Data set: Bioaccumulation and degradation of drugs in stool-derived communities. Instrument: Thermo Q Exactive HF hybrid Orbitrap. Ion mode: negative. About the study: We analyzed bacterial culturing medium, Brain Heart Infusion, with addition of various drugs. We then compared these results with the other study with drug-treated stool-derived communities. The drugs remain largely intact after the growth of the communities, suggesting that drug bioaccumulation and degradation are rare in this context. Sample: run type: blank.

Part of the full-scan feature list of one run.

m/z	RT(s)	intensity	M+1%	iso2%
609.5578	65	3.2e4	-	-
168.9914	65	3.0e4	-	-
203.0922	65	2.9e4	-	-
187.9283	65	2.8e4	-	-
212.9157	65	2.7e4	-	-
389.0061	65	2.7e4	-	-
143.8644	65	5.5e4	-	-
185.8652	65	4.9e4	-	-
368.9994	65	3.5e4	-	-
435.0277	65	3.5e4	-	-
134.8939	65	3.2e4	-	-
162.0166	65	3.1e4	-	-
183.0070	65	3.0e4	-	-
433.0483	65	3.0e4	-	-
173.1178	65	2.7e4	-	-
431.0527	65	2.7e4	-	-
190.9318	65	4.4e4	-	-
225.0879	65	4.1e4	-	-
203.0134	65	3.5e4	-	-
248.9991	65	3.3e4	-	-
180.0272	65	3.2e4	-	-
65.0136	65	2.8e4	-	-
189.0764	65	2.8e4	-	-
326.1878	65	3.7e4	-	-
250.9951	65	3.6e4	-	-
338.8592	65	3.4e4	-	-
395.0153	65	3.2e4	-	-
407.0340	65	3.0e4	-	-
375.8450	65	2.7e4	-	-
265.9889	65	2.7e4	-	-
327.0269	65	2.6e4	-	-
359.0165	65	2.5e4	-	-
119.0243	66	3.4e4	-	-
298.9431	66	3.3e4	-	-
333.0375	66	3.2e4	-	-
183.8478	66	3.2e4	-	-
164.9963	66	3.0e4	-	-
126.0189	66	2.7e4	-	-
399.0463	66	2.6e4	-	-
363.0088	66	2.4e4	-	-
185.0024	66	3.5e4	-	-
118.0402	66	3.4e4	-	-
329.0432	66	3.0e4	-	-
331.0022	66	2.9e4	-	-
166.9956	66	2.9e4	-	-
278.1876	66	2.8e4	-	-
409.0307	66	2.7e4	-	-
148.9182	67	3.7e4	-	-
293.0247	67	3.1e4	-	-
345.0377	67	3.1e4	-	-
421.0127	67	2.5e4	-	-
276.0178	67	9.7e4	-	-
345.0179	67	3.4e4	-	-
357.0176	67	3.0e4	-	-
469.0298	67	3.0e4	-	-
320.9983	67	2.9e4	-	-
365.0070	67	2.6e4	-	-
156.0296	67	2.3e4	-	-
465.0374	67	2.2e4	-	-
281.0051	67	4.8e4	-	-
367.0209	67	4.1e4	-	-
243.0873	67	4.0e4	-	-
401.0057	67	3.9e4	-	-
296.9987	67	3.6e4	-	-
121.0400	67	3.3e4	-	-
353.0052	67	3.1e4	-	-
168.9914	67	2.8e4	-	-
215.0924	67	2.8e4	-	-
378.8100	67	2.6e4	-	-
429.0198	67	2.6e4	-	-
343.0212	67	5.3e4	-	-
307.8561	67	3.2e4	-	-
273.8913	68	3.7e4	-	-
399.0272	68	3.7e4	-	-
162.0166	68	2.9e4	-	-
197.0024	68	2.7e4	-	-
162.9981	68	2.7e4	-	-
292.2033	68	2.6e4	-	-
94.0289	68	2.2e4	-	-
192.9324	68	3.5e4	-	-
449.0436	68	3.5e4	-	-
339.0266	68	3.5e4	-	-
341.8360	68	2.8e4	-	-
294.8306	68	2.7e4	-	-
126.9043	69	4.6e4	-	-
94.9242	69	3.3e4	-	-
161.0024	69	3.0e4	-	-
171.1021	69	2.2e4	-	-
171.0295	69	1.1e5	-	-
336.9931	69	3.5e4	-	-
130.9566	69	3.3e4	-	-
183.0070	69	3.3e4	-	-
127.0030	69	6.9e4	-	-
387.0097	69	3.3e4	-	-
233.0242	69	2.8e4	-	-
479.0343	69	2.8e4	-	-
117.9183	69	3.5e4	-	-
221.8422	69	3.1e4	-	-
278.1878	69	2.9e4	-	-
136.0397	70	3.8e4	-	-
164.0159	70	3.5e4	-	-
130.0589	70	3.3e4	-	-
212.9157	70	3.0e4	-	-
187.0383	70	2.9e4	-	-
122.0332	70	2.3e4	-	-
299.0325	70	3.8e4	-	-
192.0226	70	3.6e4	-	-
169.0865	70	3.4e4	-	-
108.0446	70	2.7e4	-	-
347.0164	70	3.5e4	-	-
148.0208	70	3.0e4	-	-
248.9991	70	2.7e4	-	-
128.0613	70	2.1e4	-	-
267.0262	71	4.1e4	-	-
467.0341	71	3.2e4	-	-
194.8963	71	3.1e4	-	-
255.0069	71	3.1e4	-	-
433.0486	71	3.0e4	-	-
358.9955	71	2.9e4	-	-
139.0005	71	2.7e4	-	-
201.1240	71	2.7e4	-	-
187.0020	71	2.5e4	-	-
419.0162	71	2.4e4	-	-
90.0089	71	2.4e4	-	-
465.0187	71	2.1e4	-	-
162.0165	71	3.3e4	-	-
120.9899	71	2.9e4	-	-
387.8424	71	2.7e4	-	-
202.9282	72	1.3e5	-	-
171.0657	72	8.6e4	-	-
199.8864	72	2.6e4	-	-
185.9257	72	6.5e4	-	-
219.8452	72	4.2e4	-	-
297.0173	72	3.5e4	-	-
118.9242	72	2.6e4	-	-
243.0065	72	5.0e4	-	-
313.0116	72	5.0e4	-	-
243.9316	72	4.3e4	-	-
433.0123	72	3.3e4	-	-
265.8508	72	3.2e4	-	-
375.8450	72	2.8e4	-	-
320.9991	72	2.8e4	-	-
431.0523	72	2.4e4	-	-
130.9567	72	2.4e4	-	-
95.0242	73	6.7e4	-	-
187.0383	73	3.6e4	-	-
252.9941	73	3.5e4	-	-
231.0065	73	3.3e4	-	-
187.1083	73	3.0e4	-	-
373.0313	73	2.9e4	-	-
336.9931	73	2.8e4	-	-
383.0336	73	2.6e4	-	-
132.0295	73	2.5e4	-	-
175.0606	73	1.4e5	-	-
261.0181	73	3.2e4	-	-
417.0184	73	2.9e4	-	-
138.0189	73	1.2e5	-	-
192.8992	73	1.1e5	-	-
218.9884	73	4.4e4	-	-
203.0558	73	3.9e4	-	-
295.0410	73	3.5e4	-	-
206.9883	73	3.4e4	-	-
270.9160	73	3.3e4	-	-
197.0027	73	3.1e4	-	-
341.0249	73	2.7e4	-	-
109.0287	73	2.7e4	-	-
100.9525	73	2.7e4	-	-
96.9592	74	1.0e5	-	-
205.0087	74	1.0e5	-	-
373.0110	74	5.7e4	-	-
121.0399	74	4.6e4	-	-
264.9919	74	4.5e4	-	-
295.0207	74	4.4e4	-	-
104.0062	74	4.1e4	-	-
140.0346	74	3.9e4	-	-
102.0188	74	3.7e4	-	-
345.0178	74	3.5e4	-	-
242.9897	74	3.4e4	-	-
120.9899	74	3.3e4	-	-
325.0305	74	3.2e4	-	-
387.0100	74	2.9e4	-	-
377.0440	74	2.8e4	-	-
443.0527	74	2.7e4	-	-
419.0164	74	2.7e4	-	-
324.9933	74	2.5e4	-	-
359.0334	74	2.5e4	-	-
128.0092	74	8.0e4	-	-
191.9281	74	5.4e4	-	-
180.0273	74	3.8e4	-	-
151.0006	74	3.5e4	-	-
357.0181	74	3.3e4	-	-
181.0114	74	3.2e4	-	-
425.0253	74	2.9e4	-	-
140.9962	74	2.8e4	-	-
119.0243	74	2.8e4	-	-
192.9325	74	2.7e4	-	-
433.0315	74	3.2e4	-	-
349.0494	74	3.1e4	-	-
309.0191	74	2.9e4	-	-
461.0434	74	2.8e4	-	-
